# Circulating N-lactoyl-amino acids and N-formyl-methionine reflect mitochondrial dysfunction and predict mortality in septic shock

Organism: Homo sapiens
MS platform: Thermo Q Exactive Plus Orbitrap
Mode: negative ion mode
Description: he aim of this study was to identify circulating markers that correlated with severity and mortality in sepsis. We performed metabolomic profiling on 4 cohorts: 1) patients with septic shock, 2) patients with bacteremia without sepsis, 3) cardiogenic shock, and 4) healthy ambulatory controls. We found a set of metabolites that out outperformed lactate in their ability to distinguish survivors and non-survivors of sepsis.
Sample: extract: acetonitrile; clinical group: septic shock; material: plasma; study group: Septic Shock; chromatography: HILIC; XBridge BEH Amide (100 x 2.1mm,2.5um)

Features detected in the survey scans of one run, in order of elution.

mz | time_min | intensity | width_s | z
233.155 | 1.49 | 6.4e4 | 12 | -
241.181 | 1.51 | 5.3e5 | 8 | -
157.087 | 1.51 | 4.5e5 | 8 | -
431.207 | 1.51 | 4.0e5 | 6 | -
150.049 | 1.51 | 3.4e5 | 5 | -
557.246 | 1.51 | 3.1e5 | 7 | 1
838.560 | 1.51 | 2.5e5 | 6 | -
746.513 | 1.51 | 2.4e5 | 6 | -
826.597 | 1.51 | 2.3e5 | 5 | 1
173.072 | 1.51 | 2.1e5 | 13 | -
354.204 | 1.51 | 2.1e5 | 7 | -
209.118 | 1.51 | 1.9e5 | 7 | -
591.463 | 1.51 | 1.7e5 | 9 | -
93.400 | 1.51 | 1.6e5 | 5 | -
573.241 | 1.51 | 1.5e5 | 6 | -
149.995 | 1.51 | 1.2e5 | 6 | -
180.067 | 1.51 | 1.1e5 | 7 | -
772.527 | 1.51 | 9.9e4 | 6 | -
127.028 | 1.53 | 4.9e5 | 7 | -
823.560 | 1.53 | 4.9e5 | 7 | 1
236.105 | 1.53 | 4.5e5 | 6 | -
239.165 | 1.53 | 3.8e5 | 8 | -
136.153 | 1.53 | 3.1e5 | 7 | -
137.903 | 1.53 | 2.9e5 | 7 | -
171.055 | 1.53 | 2.9e5 | 6 | -
340.188 | 1.53 | 2.4e5 | 6 | -
191.108 | 1.53 | 2.1e5 | 10 | -
748.529 | 1.53 | 2.0e5 | 6 | 1
364.188 | 1.53 | 1.3e5 | 5 | -
171.064 | 1.53 | 1.3e5 | 5 | -
774.544 | 1.53 | 1.2e5 | 6 | -
445.333 | 1.53 | 1.1e5 | 9 | -
182.010 | 1.53 | 9.7e4 | 7 | -
123.056 | 1.53 | 9.3e4 | 7 | -
122.025 | 1.53 | 6.4e4 | 73 | -
766.539 | 1.55 | 8.2e5 | 6 | 1
107.038 | 1.55 | 7.6e5 | 7 | -
216.063 | 1.55 | 7.5e5 | 8 | -
764.522 | 1.55 | 4.9e5 | 6 | 1
137.033 | 1.55 | 4.5e5 | 8 | -
137.035 | 1.55 | 4.3e5 | 9 | -
155.071 | 1.55 | 3.8e5 | 9 | -
151.053 | 1.55 | 3.5e5 | 5 | -
192.981 | 1.55 | 3.4e5 | 9 | -
149.048 | 1.55 | 3.2e5 | 6 | -
96.033 | 1.55 | 3.0e5 | 7 | -
284.223 | 1.55 | 2.6e5 | 5 | -
90.734 | 1.55 | 2.4e5 | 6 | -
722.513 | 1.55 | 2.3e5 | 6 | -
825.577 | 1.55 | 1.9e5 | 8 | -
90.845 | 1.55 | 1.1e5 | 6 | -
171.012 | 1.55 | 8.1e4 | 6 | -
92.026 | 1.55 | 7.0e4 | 25 | -
245.082 | 1.57 | 9.0e5 | 6 | 1
137.077 | 1.57 | 7.0e5 | 6 | -
714.508 | 1.57 | 5.8e5 | 5 | 1
801.576 | 1.57 | 5.5e5 | 8 | 1
180.103 | 1.57 | 3.4e5 | 5 | -
742.540 | 1.57 | 2.6e5 | 7 | -
328.188 | 1.57 | 2.6e5 | 5 | -
814.561 | 1.57 | 2.4e5 | 9 | 1
790.560 | 1.57 | 2.3e5 | 5 | 1
750.544 | 1.57 | 2.0e5 | 6 | -
429.301 | 1.57 | 1.9e5 | 6 | -
90.958 | 1.57 | 1.3e5 | 7 | -
227.997 | 1.57 | 1.1e5 | 12 | -
804.576 | 1.57 | 1.0e5 | 9 | -
130.931 | 1.57 | 1.0e5 | 15 | -
93.065 | 1.57 | 8.5e4 | 7 | -
261.161 | 1.57 | 5.9e4 | 13 | -
279.614 | 1.59 | 8.7e5 | 7 | 2
167.035 | 1.59 | 8.2e5 | 6 | -
215.165 | 1.59 | 6.8e5 | 6 | -
194.046 | 1.59 | 5.2e5 | 5 | -
246.577 | 1.59 | 4.6e5 | 7 | -
387.185 | 1.59 | 4.4e5 | 6 | -
336.157 | 1.59 | 4.0e5 | 3 | -
327.218 | 1.59 | 3.4e5 | 5 | -
413.164 | 1.59 | 3.2e5 | 6 | -
121.102 | 1.59 | 2.9e5 | 5 | -
135.056 | 1.59 | 2.6e5 | 19 | -
223.061 | 1.59 | 2.4e5 | 3 | -
455.247 | 1.59 | 1.9e5 | 5 | -
539.431 | 1.59 | 1.1e5 | 8 | -
792.574 | 1.59 | 9.1e4 | 8 | -
305.150 | 1.59 | 6.1e4 | 12 | -
242.985 | 1.59 | 6.0e4 | 118 | -
84.951 | 1.61 | 8.1e5 | 6 | -
759.566 | 1.61 | 7.3e5 | 5 | 1
187.049 | 1.61 | 7.1e5 | 5 | -
352.152 | 1.61 | 6.5e5 | 3 | -
217.087 | 1.61 | 6.4e5 | 5 | -
496.274 | 1.61 | 6.0e5 | 3 | -
885.550 | 1.61 | 5.5e5 | 5 | 1
330.167 | 1.61 | 5.4e5 | 3 | -
113.012 | 1.61 | 5.3e5 | 3 | -
202.064 | 1.61 | 5.2e5 | 5 | -
221.082 | 1.61 | 4.7e5 | 3 | -
82.017 | 1.61 | 4.7e5 | 3 | -
247.071 | 1.61 | 4.3e5 | 5 | -
